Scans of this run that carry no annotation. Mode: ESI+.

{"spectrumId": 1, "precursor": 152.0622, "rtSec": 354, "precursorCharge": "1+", "data": [[69.9942, 12], [78.9990, 60], [88.0044, 589], [93.0699, 14], [97.0097, 219], [100.0145, 51], [106.0149, 16], [111.0203, 94], [111.0806, 17], [115.9642, 183], [116.9722, 21], [133.9747, 100], [138.9801, 74], [152.0622, 999]]}

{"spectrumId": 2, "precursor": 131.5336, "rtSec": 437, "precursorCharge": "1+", "data": [[78.9992, 49], [79.0183, 23], [87.0043, 43], [88.0044, 999], [97.0097, 386], [111.0203, 34], [113.9639, 45], [115.9642, 235], [116.9722, 37]]}

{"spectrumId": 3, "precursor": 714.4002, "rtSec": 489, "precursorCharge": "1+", "data": [[55.9349, 29], [72.9375, 24], [90.9478, 21], [227.0367, 23], [229.0527, 57], [237.0577, 22], [239.0728, 23], [240.0442, 22], [245.0471, 106], [257.0832, 72], [266.0590, 126], [267.0681, 999], [271.0628, 58], [283.0623, 21], [284.0701, 97], [285.0788, 229], [308.0959, 26], [332.1432, 52], [348.1391, 76], [349.1466, 308], [350.1544, 39], [354.2725, 25], [366.1498, 70], [367.1569, 297], [372.2834, 28], [384.1694, 52], [385.1677, 313], [478.2013, 62]]}

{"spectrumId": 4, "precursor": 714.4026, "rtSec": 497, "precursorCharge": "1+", "data": [[55.9350, 47], [90.9477, 49], [227.0372, 150], [244.0407, 117], [245.0474, 999], [259.0625, 37], [262.0540, 32], [266.0609, 44], [267.0678, 395], [273.0425, 68], [275.0582, 48], [284.0701, 65], [285.0796, 121], [332.1438, 105], [348.1396, 119], [349.1463, 641], [350.1532, 53], [366.1494, 133], [367.1573, 517], [384.1695, 59], [385.1677, 952], [398.1397, 129], [399.1473, 122], [438.1701, 47], [441.3441, 42], [465.2683, 37], [619.1260, 39], [651.6245, 34]]}

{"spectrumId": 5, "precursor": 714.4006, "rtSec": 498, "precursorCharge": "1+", "data": [[227.0362, 159], [244.0396, 101], [245.0472, 999], [263.0562, 71], [266.0583, 105], [267.0683, 621], [284.0697, 108], [285.0781, 97], [332.1419, 144], [348.1435, 97], [349.1476, 581], [366.1515, 150], [367.1566, 590], [385.1678, 888], [399.1488, 125], [438.1717, 94], [518.8461, 71]]}

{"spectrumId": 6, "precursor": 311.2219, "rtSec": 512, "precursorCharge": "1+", "data": [[55.0548, 170], [57.0704, 127], [67.0547, 187], [69.0704, 140], [79.0545, 155], [81.0703, 248], [83.0859, 168], [85.0650, 179], [91.0546, 172], [93.0701, 245], [95.0857, 355], [97.0651, 135], [97.1013, 185], [107.0859, 348], [109.1013, 210], [119.0856, 163], [121.1015, 289], [125.0964, 432], [131.0854, 136], [135.1171, 131], [137.0961, 163], [145.1020, 118], [147.1171, 146], [149.0964, 140], [189.1128, 139], [275.2009, 725], [293.2115, 679], [311.2191, 999]]}

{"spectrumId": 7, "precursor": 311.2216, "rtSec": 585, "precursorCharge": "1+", "data": [[55.0549, 158], [67.0547, 232], [69.0704, 130], [71.0860, 134], [79.0546, 125], [81.0703, 300], [83.0859, 241], [91.0545, 126], [93.0700, 170], [95.0493, 205], [95.0858, 222], [97.1013, 239], [99.0807, 132], [105.0698, 166], [107.0858, 230], [109.1012, 213], [121.1014, 148], [125.0962, 239], [131.0857, 137], [133.1013, 174], [147.1171, 195], [149.0959, 145], [163.1125, 274], [189.1121, 133], [195.1368, 157], [275.2007, 563], [293.2115, 999], [311.2197, 586]]}

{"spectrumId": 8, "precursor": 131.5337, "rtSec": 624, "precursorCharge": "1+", "data": [[78.9991, 57], [88.0044, 999], [97.0097, 356], [111.0203, 71], [115.9642, 251], [116.9721, 36]]}

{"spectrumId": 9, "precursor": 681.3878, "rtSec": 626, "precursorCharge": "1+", "data": [[131.0005, 188], [140.9846, 105], [158.9956, 374], [167.0370, 116], [170.9953, 273], [173.0110, 147], [174.9901, 209], [185.0113, 280], [189.0057, 704], [199.0266, 158], [203.0217, 168], [211.0277, 91], [213.0423, 343], [215.0220, 77], [245.0471, 111], [247.0484, 188], [257.0479, 211], [259.0647, 69], [269.0678, 84], [275.0580, 306], [285.0623, 257], [303.0750, 71], [335.2205, 165], [351.1537, 187], [369.1659, 999], [369.2230, 102], [370.1750, 199], [387.1676, 387]]}

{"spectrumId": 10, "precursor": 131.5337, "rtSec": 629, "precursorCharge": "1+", "data": [[78.9991, 55], [88.0044, 999], [97.0097, 325], [111.0203, 69], [115.9642, 258], [116.9721, 34]]}

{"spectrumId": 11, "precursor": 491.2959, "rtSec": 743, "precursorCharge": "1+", "data": [[59.0609, 227], [62.9545, 60], [90.9768, 301], [91.8860, 123], [91.8912, 173], [118.0904, 82], [389.2468, 89], [423.3090, 999]]}

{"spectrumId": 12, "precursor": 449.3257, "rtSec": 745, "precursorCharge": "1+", "data": [[58.0223, 58], [86.0546, 70], [90.9771, 102], [122.1344, 65], [219.2094, 65], [381.3003, 127], [449.3240, 999]]}

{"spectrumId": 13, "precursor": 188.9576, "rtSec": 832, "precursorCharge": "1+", "data": [[106.9047, 999], [147.9312, 796], [165.9418, 109], [188.9573, 45]]}

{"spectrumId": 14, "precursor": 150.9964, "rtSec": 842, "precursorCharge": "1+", "data": [[68.9431, 52], [77.9990, 216], [82.0139, 34], [87.0042, 999], [89.0084, 162], [96.0094, 82], [98.0137, 624], [99.0140, 31], [100.0244, 75], [110.0091, 46], [110.0201, 141], [112.9669, 331], [113.9638, 537], [128.0194, 153], [130.9774, 43], [131.9743, 157]]}

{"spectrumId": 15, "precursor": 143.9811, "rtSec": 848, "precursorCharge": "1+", "data": [[56.9654, 134], [61.0077, 28], [61.9284, 40], [70.0130, 449], [71.0109, 28], [79.0182, 999], [80.0162, 85], [82.0226, 42], [88.0233, 322], [89.0212, 27], [91.0280, 170], [100.0330, 33], [102.0340, 29], [102.9545, 57], [120.9651, 263], [143.9809, 26]]}

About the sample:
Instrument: Q Exactive
Extract: methanol-water 1:1
Method: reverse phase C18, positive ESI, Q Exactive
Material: Burger
Study: Burger ingredients common human diet
